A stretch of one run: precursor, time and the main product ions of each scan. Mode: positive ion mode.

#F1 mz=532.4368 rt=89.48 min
532.4443: 605,
515.4192: 999,
514.3054: 472,
497.3289: 107,
475.3914: 61,
474.3528: 76,
473.2431: 101,
472.2589: 104,
471.4984: 77,
447.2647: 49,
444.1653: 59,
433.3400: 172,
432.4988: 64,
342.2143: 52

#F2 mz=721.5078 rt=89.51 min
695.3560: 54,
615.5820: 67,
485.5229: 52,
476.9215: 63,
449.8621: 51,
325.1654: 63,
255.1221: 69,
186.9638: 53,
185.0764: 99,
184.0735: 999,
181.0851: 101,
123.0418: 65,
109.0862: 55,
100.1130: 73

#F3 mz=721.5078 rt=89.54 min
704.5375: 267,
703.5020: 999,
663.5728: 243,
661.3934: 968,
647.5048: 186,
633.4761: 125,
605.3022: 133,
591.3740: 201,
575.4963: 158,
533.3768: 205,
517.3730: 208,
475.3320: 131,
403.2593: 141,
184.0643: 171

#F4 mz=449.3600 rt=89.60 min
432.4565: 111,
431.3209: 660,
391.2374: 114,
389.1733: 297,
309.1528: 354,
308.1227: 276,
291.0980: 999,
290.1456: 820,
289.1543: 383,
143.1228: 137,
142.0486: 536,
141.0655: 775,
100.1313: 131,
99.0900: 236

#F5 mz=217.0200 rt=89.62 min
200.0710: 138,
199.1126: 961,
185.1070: 126,
175.9756: 819,
175.1309: 386,
173.0671: 657,
171.1100: 91,
161.1691: 118,
158.9551: 170,
157.9139: 244,
157.0468: 999,
155.0129: 455,
111.0803: 88,
109.0793: 51

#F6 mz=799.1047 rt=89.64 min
782.7432: 189,
781.7087: 999,
780.7227: 597,
763.9656: 144,
755.6536: 174,
741.8114: 152,
740.7853: 396,
739.6488: 917,
738.7280: 171,
713.7091: 167,
657.7168: 137,
605.3264: 152,
547.4626: 129,
184.0846: 223

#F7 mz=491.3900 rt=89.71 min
491.3972: 402,
482.7769: 84,
474.3709: 158,
473.3246: 999,
455.3224: 72,
449.7390: 106,
445.3954: 54,
435.2807: 146,
433.2917: 135,
431.3096: 344,
417.3292: 81,
403.2774: 154,
391.2974: 70,
329.1207: 73

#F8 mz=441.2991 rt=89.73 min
424.3274: 438,
423.3492: 999,
422.6954: 216,
383.1686: 226,
381.2349: 398,
367.1672: 270,
353.0498: 291,
315.2107: 185,
311.1077: 428,
309.1156: 237,
293.0947: 210,
283.1674: 265,
269.2049: 284,
251.0474: 178

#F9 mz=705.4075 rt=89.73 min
579.3616: 70,
469.3292: 245,
453.2199: 77,
409.0906: 37,
259.0651: 999,
255.1177: 49,
253.1424: 66,
195.0976: 52,
185.0771: 40,
184.0734: 301,
183.0623: 35,
181.0838: 65,
137.0572: 54,
123.0416: 67

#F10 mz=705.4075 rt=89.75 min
687.6480: 159,
686.9897: 42,
647.4139: 39,
645.5578: 84,
631.3746: 63,
617.6629: 36,
579.4738: 90,
575.4172: 35,
469.3600: 999,
259.0421: 600,
184.0709: 41

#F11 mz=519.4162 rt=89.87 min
503.1778: 109,
502.3782: 188,
501.3917: 999,
483.4085: 87,
474.4142: 92,
461.3706: 248,
459.3797: 334,
457.3242: 97,
445.2613: 207,
431.4400: 105,
387.3112: 129,
255.1156: 106,
253.2358: 119,
195.1383: 90

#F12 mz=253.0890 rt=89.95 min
217.1594: 36,
211.0312: 217,
195.1006: 54,
195.0365: 62,
179.0682: 57,
168.9844: 999,
150.9739: 58,
149.1330: 43,
132.9632: 248,
126.9374: 145,
116.9684: 78,
109.1016: 45,
108.9268: 762,
100.1124: 72

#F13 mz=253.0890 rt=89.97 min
236.2430: 39,
235.1852: 676,
217.1468: 72,
211.0102: 999,
210.1546: 40,
207.2559: 115,
197.2207: 53,
195.0646: 137,
193.0172: 193,
179.1471: 83,
175.1093: 38,
169.0565: 106,
165.1173: 35,
150.9846: 43

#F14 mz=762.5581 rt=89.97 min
607.3926: 114,
551.3289: 140,
495.2653: 67,
184.0736: 787,
100.1124: 999

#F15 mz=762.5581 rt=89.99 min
745.7344: 33,
744.7930: 71,
702.6078: 39,
664.1042: 58,
663.4302: 999,
607.3711: 101,
506.2527: 32,
183.9890: 160

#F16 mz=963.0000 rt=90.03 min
945.8153: 999,
944.5714: 321,
927.9437: 113,
926.2094: 89,
904.9990: 425,
902.8330: 173,
878.6008: 147,
827.7021: 111,
769.0875: 118,
691.4021: 88,
668.7290: 120,
335.2368: 102,
269.1506: 86,
262.1338: 90

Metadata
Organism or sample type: Mus musculus
Instrument: LTQ Orbitrap Velos
Study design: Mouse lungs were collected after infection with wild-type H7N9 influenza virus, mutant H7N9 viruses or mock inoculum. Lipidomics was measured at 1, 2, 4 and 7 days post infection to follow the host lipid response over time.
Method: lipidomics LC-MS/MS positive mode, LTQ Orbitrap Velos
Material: lung
Time: 2 days
Dataset: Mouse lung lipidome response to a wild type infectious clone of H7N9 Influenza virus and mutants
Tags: omics, lipidomics, H7N9
Repository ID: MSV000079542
